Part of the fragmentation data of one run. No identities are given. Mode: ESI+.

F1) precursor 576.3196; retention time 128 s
576.3224:999 88.1132:265 558.4599:95 456.1641:36 540.4476:19 412.1838:16 475.3051:9 559.4776:9 319.1998:9 574.5058:8

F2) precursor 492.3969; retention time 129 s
492.3923:999 475.3795:599 475.3013:475 363.1732:354 251.1998:296 419.2339:280 141.0175:251 457.3712:189 159.0282:178 439.3583:169

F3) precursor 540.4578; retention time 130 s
505.4240:999 523.4367:920 540.4555:656 487.4150:459 469.4089:268 451.3895:158 522.4205:135 279.2319:104 480.3508:74 420.0771:59

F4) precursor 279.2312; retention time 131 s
149.0227:999 98.9763:831 201.0462:634 159.0322:518 279.2283:380 158.9966:379 219.0544:126 219.0896:121 205.0853:118 173.0507:55

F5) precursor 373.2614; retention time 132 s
295.1924:999 356.2862:319 284.2596:149 356.1210:134 264.2440:116 373.2654:103 263.2337:79 286.9002:60 356.3328:50 355.2287:50

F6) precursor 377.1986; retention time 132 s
377.1989:999 295.1947:884 256.9670:146 336.2197:102 317.0181:77 317.1981:68 321.0378:64 256.9879:46 304.8963:42 276.1326:40

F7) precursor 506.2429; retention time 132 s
489.2122:999 377.0857:724 433.1544:485 321.0321:430 506.2397:192 147.0204:131 335.1771:42 465.3451:37 347.0844:32 271.2047:28

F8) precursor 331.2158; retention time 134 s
98.9844:999 314.1490:674 254.9934:479 149.0228:456 91.0536:402 253.0012:395 150.0265:359 174.9899:333 206.0880:251 314.1328:234

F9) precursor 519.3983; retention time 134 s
519.4006:999 459.2046:242 501.3932:67 501.4138:57 295.1986:48 460.2484:37 459.1790:35 389.3390:34 239.1668:33 405.2915:26

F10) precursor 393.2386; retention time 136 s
393.2431:999 376.2691:372 151.0296:164 311.1722:148 150.0283:111 149.0211:78 311.1884:75 333.2163:58 267.1391:52 84.0845:44

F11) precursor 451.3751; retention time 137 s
415.3650:999 433.3635:883 391.3705:339 415.3452:315 397.3344:274 147.1187:187 433.3833:179 184.0795:140 184.0633:93 442.2560:72

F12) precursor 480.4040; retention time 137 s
417.3670:999 427.3581:928 463.3659:804 445.3641:800 417.3845:490 281.0512:451 355.0744:338 463.3855:304 445.3897:270 463.1360:248

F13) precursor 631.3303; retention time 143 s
546.3528:999 631.3331:790 487.2816:314 327.2292:127 572.2814:108 572.3163:49 184.0704:37 613.4656:32 104.1061:29 511.3227:29

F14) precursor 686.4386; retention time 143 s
686.4373:999 626.4518:190 184.0726:146 625.4502:22 626.3147:21 627.3128:6 625.3036:6 125.0013:5 503.3430:5

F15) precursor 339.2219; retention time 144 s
321.2104:999 158.9952:87 171.0188:58 321.2858:49 152.0636:45 256.1331:44 227.0835:42 114.9596:39

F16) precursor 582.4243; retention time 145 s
524.3689:999 582.4272:148 184.0721:113 506.3740:106 441.7618:50 104.1084:37 300.2849:25 390.2276:23

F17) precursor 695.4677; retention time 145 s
695.4584:999 554.3348:553 635.4424:280 184.0733:170 660.4153:169 678.4310:98 580.5414:95 59.0625:74 562.3106:66 262.0879:64

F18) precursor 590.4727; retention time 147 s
573.4448:999 555.4440:447 449.2481:142 279.2295:110 537.4327:101 385.3285:97 519.4196:80 277.2053:58 385.3563:56 401.3468:52

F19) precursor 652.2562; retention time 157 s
184.0720:999 592.4855:270 185.0779:245 637.2540:210 635.2852:210 617.4870:138 590.5236:67

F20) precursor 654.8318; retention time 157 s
638.3099:999 637.3065:773 581.2435:371 582.2477:325 525.1805:112 526.1830:77 337.0231:44 393.0873:35 469.1182:23

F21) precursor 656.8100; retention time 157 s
637.3051:999 639.3076:776 581.2446:326 640.3152:272 656.8141:201 583.2482:200 654.3344:154 582.2424:86 584.2436:75 638.3173:59

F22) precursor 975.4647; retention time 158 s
637.3066:999 975.4688:918 659.2878:773 638.3088:500 660.2895:305 654.3443:225 581.2343:102 582.2527:67 581.2695:61 966.9506:46

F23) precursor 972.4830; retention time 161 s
637.3058:999 654.3331:264 972.4826:213 581.2421:176 638.3088:62 525.1800:24

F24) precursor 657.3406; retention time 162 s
640.3152:999 584.2465:314 657.3369:266 638.3115:117 637.3056:113 583.2473:87 528.1883:55 582.2455:38 639.3127:34 527.1884:32

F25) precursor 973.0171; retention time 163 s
637.3044:999 638.3126:553 654.3289:290 581.2402:137 655.3357:128 582.2653:50 582.2396:48 655.3094:47 643.3045:43 637.3594:39

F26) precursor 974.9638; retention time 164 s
637.3057:999 974.9707:742 659.2807:432 654.3468:361 659.2647:231 638.3304:156 643.3182:130 581.2469:130 660.2932:99 638.3019:97

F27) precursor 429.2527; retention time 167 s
429.2531:999 295.1956:805 309.2115:109 184.0728:75 369.2434:60 369.2260:52 313.1915:34 411.3004:29 383.3588:28 325.0071:26

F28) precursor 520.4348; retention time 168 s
503.4096:999 467.3852:171 485.3954:156 279.2303:148 223.1696:98 239.1609:65 184.0754:60 383.2935:52 240.1643:51 205.1569:50

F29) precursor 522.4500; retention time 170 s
505.4283:999 522.4446:730 487.4153:597 469.4062:467 451.3990:123 393.2933:75 184.0713:75 504.4027:66 337.2734:50 321.2862:47

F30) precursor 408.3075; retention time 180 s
408.3063:999 250.1768:786 221.1737:553 266.1726:310 362.3031:210 149.0219:195 406.2902:177 391.2852:119 206.1497:99 81.0198:91

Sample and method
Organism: Homo sapiens
Material: plasma
Study: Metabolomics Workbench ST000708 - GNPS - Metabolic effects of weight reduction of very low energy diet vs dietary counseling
